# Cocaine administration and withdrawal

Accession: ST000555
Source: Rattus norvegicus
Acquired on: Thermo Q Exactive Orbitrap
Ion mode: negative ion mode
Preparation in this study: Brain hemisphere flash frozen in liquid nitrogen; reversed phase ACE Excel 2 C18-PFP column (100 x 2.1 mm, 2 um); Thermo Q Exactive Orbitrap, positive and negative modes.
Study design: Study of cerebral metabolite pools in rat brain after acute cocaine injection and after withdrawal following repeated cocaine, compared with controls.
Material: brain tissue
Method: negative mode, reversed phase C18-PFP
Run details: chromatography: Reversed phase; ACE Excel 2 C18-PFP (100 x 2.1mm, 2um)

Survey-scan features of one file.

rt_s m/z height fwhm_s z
40 396.9 6.2e4 2 -
40 93.1 5.6e4 3 -
40 268.0 5.6e4 3 -
40 374.1 5.1e4 3 -
40 403.0 4.3e4 3 -
40 222.1 4.3e4 3 -
40 105.1 4.0e4 2 -
40 388.0 4.0e4 2 -
41 351.1 1.5e5 2 -
41 365.1 1.3e5 2 -
41 113.0 1.3e5 2 -
41 143.0 8.4e4 2 -
41 261.0 6.8e4 3 -
41 381.0 6.0e4 2 -
41 372.1 5.8e4 2 -
41 350.2 4.1e4 2 -
41 344.1 2.2e5 2 1
41 164.1 2.0e5 2 1
41 87.0 1.8e5 2 -
41 315.2 1.1e5 2 1
41 347.0 8.6e4 3 1
41 385.0 7.0e4 2 1
41 354.0 6.3e4 2 1
41 395.0 4.8e4 3 -
41 353.1 4.5e4 2 -
41 128.0 3.3e5 2 1
41 308.1 1.8e5 2 1
41 376.1 8.7e4 3 -
41 904.6 6.6e4 2 1
41 882.8 5.6e4 3 -
41 251.0 4.8e4 2 -
41 752.9 4.6e4 1 1
41 379.0 4.2e4 3 -
41 563.0 4.2e4 2 -
42 167.0 5.1e6 2 1
42 357.1 2.4e5 2 1
42 373.0 2.1e5 4 -
42 173.1 1.8e5 5 1
42 540.6 1.1e5 2 1
42 708.6 8.9e4 2 1
42 524.6 5.4e4 2 1
42 714.8 5.3e4 2 1
42 335.0 1.9e6 2 1
42 502.5 7.4e4 2 -
42 882.4 4.9e4 2 -
42 547.0 4.9e4 2 -
43 670.2 6.1e4 2 -
43 322.0 5.4e4 2 -
43 91.0 2.3e6 2 1
43 340.9 5.4e5 3 1
43 135.0 4.5e5 2 1
43 154.0 4.3e5 3 1
43 509.0 4.3e5 2 1
43 183.0 6.4e4 2 -
43 386.9 5.7e4 4 -
43 496.1 2.0e5 3 1
43 683.0 1.9e5 3 1
43 515.1 1.1e5 3 1
43 221.1 4.1e4 4 -
44 114.0 3.6e5 3 1
44 671.0 4.8e4 3 1
44 844.9 7.0e4 2 -
44 658.1 5.0e4 5 1
45 166.0 6.6e4 2 -
45 158.1 4.7e4 2 -
45 316.1 4.0e4 4 1
46 225.1 7.7e4 3 1
46 408.0 5.8e4 3 1
47 507.0 1.7e5 2 1
47 299.1 5.1e4 3 1
47 253.1 1.4e6 3 1
47 427.0 1.0e5 2 1
48 503.1 2.0e6 2 1
48 677.1 2.1e5 2 1
48 549.0 1.0e5 2 1
48 341.0 8.4e4 2 -
48 425.0 4.9e4 2 -
48 383.2 4.3e4 2 1
49 389.1 1.1e5 2 1
50 197.1 3.9e4 2 1
50 116.0 4.4e5 2 1
50 222.0 5.3e4 2 1
51 179.0 1.3e5 2 1
51 665.0 8.2e5 2 1
51 304.1 1.3e5 3 1
52 151.0 1.8e5 2 1
52 382.1 4.6e4 2 1
52 817.0 4.4e4 2 1
54 415.2 2.9e5 3 1
56 196.0 5.6e4 3 -
57 201.1 4.0e4 4 1
57 283.1 9.1e4 2 1
58 305.0 7.1e4 2 1
59 181.0 1.4e5 2 1
59 363.0 5.0e4 2 1
60 192.0 4.2e4 3 -
61 827.1 1.2e6 5 1
61 349.2 5.0e4 2 1
62 979.0 1.4e5 2 1
62 151.0 5.7e5 2 1
62 405.1 6.7e4 2 1
63 148.0 7.2e4 2 1
63 357.1 5.7e4 4 1
65 122.0 5.6e4 2 1
67 346.1 5.4e4 2 1
70 494.2 4.1e4 4 1
70 989.2 1.5e6 3 1
72 168.0 6.3e4 2 1
75 223.1 1.7e5 3 1
76 242.1 9.5e4 3 1
79 236.0 8.7e4 2 1
80 130.0 2.9e5 2 1
80 737.4 1.2e5 2 1
80 344.1 4.2e4 2 1
81 818.4 3.5e5 2 1
81 278.1 2.7e5 2 1
81 557.0 1.9e5 2 1
82 899.4 4.3e5 2 1
82 318.1 1.1e5 2 1
82 980.4 2.8e5 2 -
82 980.9 2.6e5 3 1
83 521.9 1.2e5 3 1
83 486.9 4.9e5 2 1
83 111.0 3.8e5 2 -
83 438.0 4.9e4 1 -
83 243.0 1.2e6 2 1
83 133.0 7.8e5 2 1
83 377.1 6.9e4 2 1
83 288.9 4.3e4 2 1
84 130.0 3.7e5 2 1
84 393.1 1.0e5 2 1
84 179.1 3.8e4 2 1
85 462.0 4.8e4 1 1
85 218.1 1.4e6 2 1
85 437.1 3.9e5 2 1
86 232.0 6.7e4 1 1
86 476.1 4.5e4 1 1
86 374.2 4.2e4 2 1
86 257.1 5.4e4 2 1
87 501.2 4.6e4 2 1
87 384.1 9.3e4 2 1
88 247.1 1.1e5 2 1
89 443.3 2.5e5 2 1
89 314.1 7.5e4 2 1
90 216.0 5.0e4 2 1
91 811.1 5.0e4 3 1
92 405.2 2.4e5 2 1
92 673.2 1.7e5 1 1
92 267.1 3.5e6 2 1
92 534.9 6.6e5 2 1
92 802.8 3.9e5 2 1
92 275.2 2.5e5 2 1
92 802.2 6.2e4 2 -
92 542.9 4.1e4 4 1
92 135.1 3.8e4 2 1
93 429.1 2.1e5 2 1
93 697.0 1.1e5 3 1
93 859.0 4.0e4 2 1
94 283.1 1.3e5 3 -
94 380.2 2.4e5 2 1
94 761.0 5.8e4 2 1
95 282.1 1.0e6 2 -
95 565.0 1.0e5 1 1
95 848.0 7.9e4 2 1
96 412.2 9.8e4 2 1
96 203.0 8.5e4 2 1
97 251.1 3.8e4 2 1
98 274.1 7.1e4 2 1
99 210.0 9.0e4 2 1
99 157.1 4.9e4 2 1
99 437.2 4.3e4 2 1
100 933.4 6.5e4 2 1
100 176.0 4.3e4 4 1
100 250.1 3.9e4 2 1
101 369.2 2.2e5 2 1
101 738.9 4.0e4 2 1
102 238.1 7.0e4 2 1
103 854.2 4.2e4 2 1
104 410.1 5.4e4 2 1
105 416.2 1.3e5 2 1
105 267.1 1.4e5 2 1
105 279.0 4.8e4 2 1
106 426.2 6.8e4 2 1
106 661.9 4.2e4 4 1
107 585.0 6.0e5 2 1
107 292.1 5.5e5 2 1
107 369.2 3.3e5 2 1
107 207.0 2.4e5 2 1
107 662.0 4.0e4 4 1
107 584.4 4.7e4 2 -
108 281.1 4.3e4 2 1
108 395.2 4.9e4 2 1
109 233.0 4.4e5 2 1
109 243.1 6.1e4 2 1
110 296.1 1.0e5 2 1
110 364.2 6.5e4 2 1
112 411.1 1.0e5 2 1
113 499.2 6.3e4 2 1
113 453.3 9.0e4 2 1
113 526.3 5.4e4 2 1
